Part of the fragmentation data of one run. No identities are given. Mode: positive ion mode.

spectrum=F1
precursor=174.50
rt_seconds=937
peak_mz,height
170.104,154
165.129,133
164.074,125
163.040,252
162.112,195
161.099,169
159.082,212
158.154,999
158.098,446
156.042,129
155.107,122
151.109,133
150.027,181
149.023,821
148.134,132
136.046,121
135.102,172
135.045,643
133.064,245
131.089,169
129.071,225
128.063,123
119.069,178
116.056,116
115.055,116
107.047,276
105.071,309
102.092,189
93.068,238
89.061,168
84.960,128
81.070,129
79.054,132
73.065,378
59.049,136
55.055,143

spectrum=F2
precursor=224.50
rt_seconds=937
peak_mz,height
222.113,159
221.182,138
220.180,331
219.176,213
217.107,206
215.258,98
214.253,618
214.088,110
211.138,97
207.171,201
207.031,96
206.162,272
205.157,999
203.062,95
183.112,128
178.124,115
177.125,100
177.049,89
165.053,332
161.095,138
159.065,264
157.103,94
155.070,110
151.115,258
149.024,691
145.101,96
141.000,127
131.088,91
129.067,151
121.066,90
119.084,130
107.083,101
93.069,158
91.052,126
77.036,172
73.065,100

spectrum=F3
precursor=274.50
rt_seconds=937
peak_mz,height
270.279,45
257.305,100
256.300,476
229.216,21
221.121,25
205.085,84
201.045,44
161.093,26
150.027,136
149.023,999
144.175,39
121.103,21
121.027,52
114.894,21
112.897,45
107.084,22
95.084,30
71.086,35
69.072,22
67.054,22
57.070,80

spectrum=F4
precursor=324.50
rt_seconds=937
peak_mz,height
321.301,64
318.289,95
318.115,63
317.113,85
315.341,79
314.339,333
314.257,77
312.326,385
311.234,68
308.250,252
307.248,999
304.298,62
301.218,64
301.146,77
297.245,105
295.224,188
281.221,84
280.235,120
279.231,889
277.216,87
247.211,83
229.108,72
223.165,79
197.927,65
174.154,69
173.152,385
155.030,66
117.090,119
115.111,160
114.891,67
112.894,217
98.984,122
95.084,65
69.070,69
59.049,499
57.069,115

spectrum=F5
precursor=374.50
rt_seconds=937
peak_mz,height
371.315,47
371.106,35
370.300,75
367.189,21
365.168,21
364.289,23
360.300,58
359.299,292
358.297,999
357.158,20
355.265,22
355.220,38
355.069,50
354.219,45
353.210,180
351.195,47
343.227,30
333.172,33
302.185,97
300.231,27
299.223,143
294.180,22
293.190,75
292.202,42
275.177,38
269.267,21
268.265,52
267.003,42
209.129,32
197.190,33
197.076,26
149.022,75
129.055,26
105.069,42
85.027,165

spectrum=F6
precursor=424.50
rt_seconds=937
peak_mz,height
422.320,73
421.314,116
417.214,69
416.215,131
415.217,292
414.294,77
414.214,999
413.307,89
412.302,349
411.280,61
411.155,62
410.306,44
410.168,72
409.282,113
409.166,225
407.192,49
403.235,49
387.188,67
385.311,51
379.258,53
377.272,98
376.258,240
373.269,53
295.108,53
258.074,98
257.072,442
221.082,53
193.100,63
185.117,61
179.107,49
149.022,68
147.074,43
112.895,52

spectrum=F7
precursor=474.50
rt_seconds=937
peak_mz,height
471.310,24
470.314,81
469.312,328
469.149,49
468.307,999
468.141,49
467.133,168
466.272,24
465.309,76
464.285,56
453.198,30
451.301,52
451.168,34
450.292,112
448.310,24
447.314,67
447.116,39
446.325,31
446.120,32
445.117,113
443.299,24
431.308,23
431.207,28
430.300,173
430.089,32
429.299,472
429.187,43
429.087,57
342.020,26
341.020,88
285.243,26
185.077,32
184.073,381
147.065,27
124.999,30
104.107,62

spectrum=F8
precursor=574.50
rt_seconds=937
peak_mz,height
571.360,121
571.292,121
570.196,164
569.182,439
568.164,432
567.159,941
566.383,131
565.325,155
564.364,264
563.344,166
563.205,144
561.333,186
560.213,367
559.312,107
558.235,123
557.352,104
557.291,135
556.277,360
554.301,196
553.273,234
553.132,158
551.194,214
542.190,175
517.337,126
506.271,140
500.308,124
483.291,129
483.116,122
482.303,237
466.284,120
465.288,375
464.283,999
425.151,107
311.262,173

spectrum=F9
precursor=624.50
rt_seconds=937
peak_mz,height
622.148,131
621.216,112
619.178,91
617.451,124
617.177,164
616.454,468
616.172,310
615.432,103
615.329,84
614.174,85
613.328,112
613.186,163
612.182,395
611.184,608
610.184,999
609.366,111
609.254,108
608.243,95
607.377,105
607.281,126
606.398,105
605.301,183
604.358,87
603.326,150
579.184,91
520.250,114
502.240,85
357.071,143
356.070,218
355.071,711
282.055,104
281.055,117
267.002,112
221.083,116

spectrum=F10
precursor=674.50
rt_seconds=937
peak_mz,height
672.318,218
671.317,173
670.404,167
669.375,149
667.421,149
665.461,135
665.257,136
664.156,155
663.117,135
661.296,216
660.276,259
660.111,135
659.284,999
657.331,282
655.118,185
654.446,154
654.131,153
653.328,141
653.231,196
652.324,287
651.390,263
651.318,270
634.336,156
558.203,187
556.220,147
465.293,238
431.093,144
429.088,369
355.079,204
336.692,141

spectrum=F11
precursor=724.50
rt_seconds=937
peak_mz,height
720.404,471
719.424,393
719.280,512
718.530,351
717.369,862
717.212,608
716.199,373
715.318,509
715.228,569
714.291,648
713.284,999
712.451,490
712.253,505
709.304,841
708.376,352
707.337,371
705.300,369
705.126,348
703.382,485
702.573,428
701.549,913
701.372,642
701.216,659
698.227,369
697.229,814
594.186,574
358.296,417
353.203,345
184.072,598

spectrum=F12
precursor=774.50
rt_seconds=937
peak_mz,height
772.737,191
770.296,392
769.439,158
769.299,598
768.494,234
768.318,150
766.399,171
766.341,192
765.344,575
764.460,253
764.360,999
763.405,397
762.443,129
761.204,116
760.225,259
759.360,178
759.218,335
758.387,115
758.209,423
757.411,129
756.472,129
755.446,183
754.339,122
752.446,135
752.315,204
750.425,149
730.289,329
729.320,563
692.363,117
415.223,212
414.216,368
398.248,124
341.010,114

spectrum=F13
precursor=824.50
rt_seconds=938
peak_mz,height
822.503,299
822.415,490
821.454,343
821.424,424
820.481,467
820.405,423
818.878,999
818.457,469
818.415,384
816.386,595
814.567,468
814.528,298
814.270,340
813.503,404
812.540,424
811.402,721
810.520,337
810.467,402
808.769,420
807.449,507
806.383,781
805.425,444
805.364,528
804.416,400
804.213,377
802.421,525
801.383,714
506.258,788
414.212,363

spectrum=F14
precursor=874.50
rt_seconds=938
peak_mz,height
872.543,434
872.005,430
870.429,701
869.966,591
869.446,999
869.278,568
869.109,751
865.456,429
864.436,749
862.564,751
861.572,588
861.448,832
860.927,485
860.338,509
859.274,565
858.338,509
857.509,484
857.424,562
857.296,485
856.631,643
855.309,479
854.521,590
853.080,430
852.404,482
851.356,481
851.234,478
835.379,474
676.408,476
671.450,593
620.441,868
616.440,453
588.526,619
506.254,516

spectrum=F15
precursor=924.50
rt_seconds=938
peak_mz,height
921.521,643
920.486,497
916.514,581
914.567,991
913.569,524
913.274,520
912.475,462
911.491,522
910.523,872
910.222,782
908.254,867
907.536,669
907.245,750
906.919,460
905.618,460
905.296,636
901.286,459
900.833,979
886.431,715
838.239,668
770.314,907
714.318,566
710.355,538
708.345,999
706.347,560
702.355,561
698.381,535
696.377,687
694.365,633
692.367,940
690.373,785
634.408,657
506.265,585
120.080,635

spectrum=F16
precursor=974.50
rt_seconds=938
peak_mz,height
972.799,575
972.534,469
972.129,447
971.983,631
971.252,417
970.296,417
970.106,471
968.559,889
967.556,520
966.605,832
965.534,783
965.027,468
964.597,728
964.422,521
964.229,468
963.905,468
960.463,650
957.689,518
957.521,467
956.622,521
955.618,465
953.473,547
949.377,464
920.178,639
914.161,635
864.245,443
858.219,813
784.393,422
696.355,778
684.302,419
585.180,487
569.208,421
506.261,929
416.218,999
398.196,487
120.079,416

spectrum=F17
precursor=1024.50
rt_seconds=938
peak_mz,height
1021.711,713
1021.086,685
1020.462,711
1019.365,937
1018.232,596
1017.830,453
1017.574,999
1011.394,450
1010.587,676
1010.540,511
1010.078,450
1009.369,737
1008.491,450
1007.591,591
1005.565,536
1005.201,842
1004.939,449
1004.735,561
1002.577,594
1001.439,504
996.578,503
952.190,492
944.458,490
815.424,535
708.349,499
702.342,589
556.272,442
416.213,455
120.083,460

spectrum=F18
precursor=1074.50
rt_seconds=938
peak_mz,height
1070.627,595
1070.300,428
1069.621,808
1067.817,378
1067.524,709
1066.527,715
1066.399,378
1064.662,380
1064.534,380
1063.393,425
1062.686,499
1061.615,566
1060.439,570
1057.543,832
1057.390,470
1055.634,472
1054.613,378
1054.535,472
1053.583,663
1053.291,376
1052.377,470
1044.537,374
992.112,365
702.325,561
507.271,559
506.268,999
416.215,761
288.161,397
248.129,414

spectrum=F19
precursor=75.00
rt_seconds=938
peak_mz,height
72.082,50
72.044,55
70.062,25
69.066,29
69.044,301
67.051,29
65.035,38
61.030,139
60.078,119
60.050,157
59.048,999
58.024,28
57.856,55
56.049,35
55.053,22
53.038,47
53.001,117
51.023,38

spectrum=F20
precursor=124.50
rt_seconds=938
peak_mz,height
122.098,139
121.029,163
120.084,62
119.091,43
118.087,999
115.090,76
115.056,47
114.091,47
110.017,99
109.087,89
109.007,59
108.085,82
107.072,68
106.068,42
105.071,32
103.061,45
102.092,41
100.075,41
93.055,64
91.056,60
86.060,29
80.050,51
78.042,39
77.037,36
73.065,211
72.081,90
70.064,32
69.070,42
67.057,36
65.039,160
61.030,37
59.074,141
59.050,309
58.065,494
57.070,38
55.055,75

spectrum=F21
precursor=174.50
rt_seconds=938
peak_mz,height
170.091,195
163.124,230
163.037,153
159.158,117
159.078,135
158.154,999
158.048,117
153.086,97
151.115,200
149.117,129
149.025,645
143.077,169
142.067,110
141.066,146
137.070,113
135.104,236
135.044,375
133.100,107
133.066,229
131.084,131
129.067,110
128.060,100
121.028,117
118.078,110
117.063,105
115.054,146
107.085,128
107.050,164
105.070,172
95.087,108
93.065,98
91.055,143
84.961,167
81.071,135
77.038,140
73.066,113

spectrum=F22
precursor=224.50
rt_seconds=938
peak_mz,height
222.115,239
220.178,375
219.172,270
218.111,159
217.105,170
214.254,904
212.136,190
210.121,209
207.171,306
206.159,214
205.157,999
203.142,153
203.061,208
193.123,150
177.128,164
177.053,247
175.149,197
173.079,186
165.056,307
160.113,137
159.066,339
158.030,136
151.110,229
150.026,151
149.128,168
149.022,990
145.102,193
140.998,204
133.098,232
129.069,131
121.102,185
95.085,215
93.071,265
91.054,248
77.039,241
69.070,182

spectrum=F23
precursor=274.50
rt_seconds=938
peak_mz,height
270.281,25
266.154,28
257.303,84
256.299,383
205.086,57
201.047,33
150.026,156
149.023,999
144.173,30
121.029,37
57.070,42

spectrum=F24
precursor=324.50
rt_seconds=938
peak_mz,height
322.306,70
321.140,114
320.291,63
317.116,173
314.342,250
313.327,102
313.273,60
312.323,280
311.191,59
309.217,148
308.252,200
307.248,999
307.097,68
301.140,86
297.242,204
296.227,75
295.222,181
281.241,64
280.232,139
279.231,703
277.213,104
267.190,81
261.219,68
252.995,63
175.133,86
173.154,321
133.100,73
127.072,54
121.103,99
117.092,63
115.113,137
114.896,67
112.895,99
98.984,87
59.049,360
57.071,78

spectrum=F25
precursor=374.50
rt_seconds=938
peak_mz,height
371.315,51
370.297,79
368.294,47
365.170,36
360.304,54
359.301,300
358.297,999
358.231,41
356.208,21
355.213,33
355.066,45
354.217,46
353.212,234
352.200,21
351.195,55
333.170,41
302.187,85
299.225,99
299.164,21
293.192,53
292.207,53
275.175,26
268.265,50
267.004,22
259.169,25
218.132,27
209.129,38
199.928,20
197.191,40
197.082,34
149.024,107
129.057,22
105.070,37
85.029,203

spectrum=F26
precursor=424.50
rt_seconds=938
peak_mz,height
422.270,109
421.314,157
421.234,64
420.239,82
418.213,68
417.269,62
416.220,185
415.220,400
414.307,91
414.215,999
413.306,170
412.303,397
412.143,74
411.280,67
411.145,86
409.284,102
409.169,161
407.296,79
399.260,68
391.289,76
387.181,91
377.260,74
376.261,287
373.269,62
355.267,64
267.124,61
258.080,86
257.072,537
193.101,98
149.024,61
133.089,64
112.895,67

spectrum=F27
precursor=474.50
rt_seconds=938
peak_mz,height
470.310,79
469.315,311
469.151,42
468.309,999
468.147,36
467.140,159
465.305,95
464.286,80
462.154,25
460.264,27
459.170,26
457.233,33
451.303,38
451.166,41
450.299,134
447.314,39
447.115,45
446.124,60
445.120,94
443.152,32
431.304,28
431.080,36
430.300,121
430.092,41
429.300,332
429.089,84
369.122,32
342.020,34
341.019,120
295.104,28
221.085,25
207.032,27
185.075,45
184.074,401
147.069,27
104.106,111

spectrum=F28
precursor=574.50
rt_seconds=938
peak_mz,height
571.281,95
569.186,304
568.165,239
567.277,82
567.163,473
565.341,84
565.218,94
563.352,123
561.352,84
561.208,81
560.217,172
559.475,116
559.296,91
558.208,100
557.259,71
556.287,139
555.127,110
554.254,97
553.253,139
552.207,106
551.330,168
551.192,171
543.204,70
535.273,73
517.331,90
506.253,117
500.313,157
490.303,91
483.115,81
482.300,208
466.284,107
465.285,294
464.283,999
339.271,93
312.271,72
311.258,87

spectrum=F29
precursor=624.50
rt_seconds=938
peak_mz,height
622.144,238
619.330,89
618.191,80
617.470,234
617.177,99
616.460,266
616.164,277
615.435,140
615.354,80
615.268,80
614.189,86
613.188,195
612.179,501
611.395,91
611.315,86
611.185,752
610.181,999
608.304,117
607.340,114
606.269,88
603.325,133
599.437,139
587.325,80
543.237,78
520.261,103
502.245,147
400.990,77
357.071,134
356.072,207
355.070,684
299.140,85
281.049,127
266.996,95
221.085,142

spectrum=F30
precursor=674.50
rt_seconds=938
peak_mz,height
672.431,249
671.313,242
669.174,161
668.381,146
668.196,313
666.408,140
664.407,233
663.423,174
661.272,298
660.325,211
660.279,518
659.265,999
658.319,167
657.335,240
657.268,174
656.384,181
654.133,166
653.333,138
652.412,209
652.320,174
651.393,273
621.199,168
558.202,154
506.256,230
465.300,159
430.083,212
429.083,649
355.068,139
341.016,205
221.086,135

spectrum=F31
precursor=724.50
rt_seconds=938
peak_mz,height
721.406,644
719.386,643
718.508,363
717.370,755
717.237,549
715.381,364
713.274,982
712.369,769
711.371,999
710.384,614
709.399,999
707.382,363
705.434,586
703.570,721
703.398,634
701.553,611
701.387,565
698.250,630
697.231,813
659.251,568
636.455,385
594.185,539
562.405,402
425.145,527
262.762,360
184.076,569

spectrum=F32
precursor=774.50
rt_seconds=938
peak_mz,height
772.473,158
772.334,199
771.326,150
770.299,222
769.498,150
769.304,459
768.495,128
767.352,128
766.479,322
766.346,186
765.370,665
764.348,999
764.175,113
763.404,192
762.240,142
761.495,120
760.216,250
759.385,100
759.214,256
758.227,363
757.377,141
752.613,127
752.464,149
752.334,106
730.319,195
729.314,468
429.088,133
415.041,105
414.214,279
409.162,110
336.681,156
112.894,138

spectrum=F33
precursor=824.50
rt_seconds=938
peak_mz,height
820.429,461
819.423,526
818.408,570
818.247,348
817.509,349
816.572,482
816.336,435
815.313,347
814.204,347
813.378,545
812.530,654
812.315,351
811.480,433
811.380,370
810.474,393
809.452,653
809.341,651
808.392,346
805.365,999
804.389,498
803.501,388
801.371,584
790.373,342
775.075,339
744.461,373
692.368,362
672.394,418
506.270,568
502.304,360

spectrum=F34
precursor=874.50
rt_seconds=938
peak_mz,height
872.443,405
871.359,404
869.068,403
866.522,403
865.262,405
864.602,690
864.455,402
863.486,460
862.544,574
861.526,607
859.404,546
859.244,516
858.508,744
858.352,403
857.466,400
857.300,461
856.751,458
853.486,688
853.338,400
852.482,519
852.044,803
851.897,456
851.538,399
851.417,456
842.478,511
710.351,394
676.406,664
645.547,476
618.445,440
506.266,999
470.557,513

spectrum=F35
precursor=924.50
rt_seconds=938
peak_mz,height
922.489,330
921.500,999
920.550,369
919.115,293
918.593,388
918.169,277
917.814,403
916.528,423
915.568,368
915.325,350
914.514,292
911.927,255
911.455,421
911.298,495
910.258,441
909.755,330
909.389,384
908.270,589
907.279,550
906.656,291
906.504,364
906.249,348
905.483,475
902.596,399
901.598,439
900.545,456
870.971,250
807.420,260
782.292,322
770.379,254
766.304,252
634.410,352
627.533,396
508.273,260
506.258,521

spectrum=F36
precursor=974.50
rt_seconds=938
peak_mz,height
972.121,847
971.587,489
971.515,434
971.364,661
970.414,589
970.149,460
967.795,561
967.594,716
966.539,999
965.544,434
965.238,507
964.517,969
964.314,456
962.893,663
961.546,559
957.488,609
952.582,505
933.331,527
916.142,922
902.161,519
886.364,438
708.351,568
702.313,633
698.399,475
694.375,739
574.286,472
506.260,649
416.216,723

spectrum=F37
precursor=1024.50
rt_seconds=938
peak_mz,height
1022.662,440
1022.206,491
1020.111,830
1018.609,416
1018.514,539
1017.876,439
1017.512,710
1017.267,442
1015.047,489
1013.593,536
1012.514,464
1010.759,486
1010.088,490
1009.564,660
1009.277,440
1008.560,560
1008.402,679
1006.076,635
1005.751,635
1005.254,630
1004.485,581
1004.086,783
1002.473,435
1002.263,435
1001.216,628
960.175,710
702.350,999
586.175,596
506.263,502
416.219,566

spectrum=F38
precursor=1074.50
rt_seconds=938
peak_mz,height
1074.488,468
1071.732,579
1071.237,510
1070.726,553
1068.668,382
1067.842,340
1067.518,408
1065.808,339
1065.678,466
1065.493,766
1063.435,466
1061.332,490
1060.540,423
1059.521,381
1058.688,507
1058.062,380
1057.639,511
1056.518,338
1054.594,340
1053.460,338
1052.499,999
1025.912,315
986.293,449
815.439,449
506.270,678
416.224,414

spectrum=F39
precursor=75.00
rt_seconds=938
peak_mz,height
73.067,81
72.082,56
72.044,24
70.066,56
69.046,87
65.040,31
61.039,89
60.081,111
60.060,22
59.051,999
58.030,55
56.049,21
53.042,66
53.002,87
51.027,27

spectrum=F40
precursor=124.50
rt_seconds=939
peak_mz,height
122.094,81
121.092,101
121.061,40
121.032,133
120.085,104
119.089,134
118.085,999
117.062,59
116.053,47
115.062,78
114.090,106
109.081,103
108.079,72
107.071,114
100.077,95
93.056,127
91.056,115
82.065,56
81.070,39
81.041,46
80.049,65
79.053,65
77.038,103
73.065,215
72.081,192
70.065,52
69.068,54
69.033,64
67.038,42
65.039,168
59.072,150
59.049,249
58.065,719
58.029,40
57.059,85
55.055,52

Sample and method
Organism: Homo sapiens
Acquired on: TripleTOF 5600+
Study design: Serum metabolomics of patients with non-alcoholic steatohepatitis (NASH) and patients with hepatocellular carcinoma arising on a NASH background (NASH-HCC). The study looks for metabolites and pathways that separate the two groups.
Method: SWATH positive mode
Clinical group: NASH with hepatocellular carcinoma
Material: serum
Study: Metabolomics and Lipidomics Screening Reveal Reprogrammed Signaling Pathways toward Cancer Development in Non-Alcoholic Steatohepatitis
